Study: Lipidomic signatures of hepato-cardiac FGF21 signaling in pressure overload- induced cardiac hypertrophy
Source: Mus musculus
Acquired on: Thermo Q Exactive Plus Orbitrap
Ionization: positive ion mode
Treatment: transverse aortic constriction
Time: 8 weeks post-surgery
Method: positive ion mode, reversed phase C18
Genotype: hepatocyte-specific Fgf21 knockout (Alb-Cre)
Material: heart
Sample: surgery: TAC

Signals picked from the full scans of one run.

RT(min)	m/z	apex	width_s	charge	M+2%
17.85	285.217	7.0e5	28	-	-
17.85	197.184	6.8e5	27	-	-
17.85	221.201	6.5e5	14	-	-
17.88	257.150	6.9e5	57	-	-
17.97	272.212	6.6e5	18	-	-
18.00	284.197	8.0e5	69	-	-
18.08	152.144	6.6e5	46	-	-
18.08	238.199	6.5e5	37	-	-
18.08	291.170	6.3e5	16	-	-
18.11	307.232	5.8e5	11	-	-
18.14	369.428	7.4e5	34	-	-
18.14	285.334	7.2e5	30	-	-
18.14	256.166	6.6e5	32	-	-
18.14	307.238	6.6e5	18	-	-
18.17	173.108	7.7e5	173	-	-
18.23	305.245	7.2e5	37	-	-
18.29	202.180	7.6e5	114	-	-
18.29	238.180	6.4e5	19	-	-
18.32	233.129	7.0e5	55	-	-
18.32	331.260	6.3e5	25	-	-
18.38	159.121	7.4e5	25	-	-
18.38	924.648	6.9e5	16	-	-
18.41	163.087	7.9e5	44	-	-
18.41	321.217	6.8e5	12	-	-
18.41	335.292	6.6e5	11	-	-
18.44	238.199	7.0e5	20	-	-
18.44	236.140	6.6e5	30	-	-
18.50	295.249	7.4e5	36	-	-
18.53	159.113	7.1e5	77	-	-
18.53	254.150	6.2e5	12	-	-
18.56	270.196	7.7e5	11	-	-
18.59	558.403	7.4e5	39	-	-
18.70	183.157	7.4e5	68	-	-
18.73	793.572	7.2e5	11	-	-
18.73	266.198	6.8e5	43	-	-
18.76	333.284	8.1e5	13	-	-
18.76	338.342	8.0e5	59	-	-
19.38	170.137	3.6e5	36	-	-
19.66	267.229	3.7e5	26	-	-
19.66	248.187	3.6e5	21	-	-
19.70	285.237	3.6e5	15	-	-
19.73	318.229	3.6e5	13	-	-
19.79	183.157	4.4e5	34	-	-
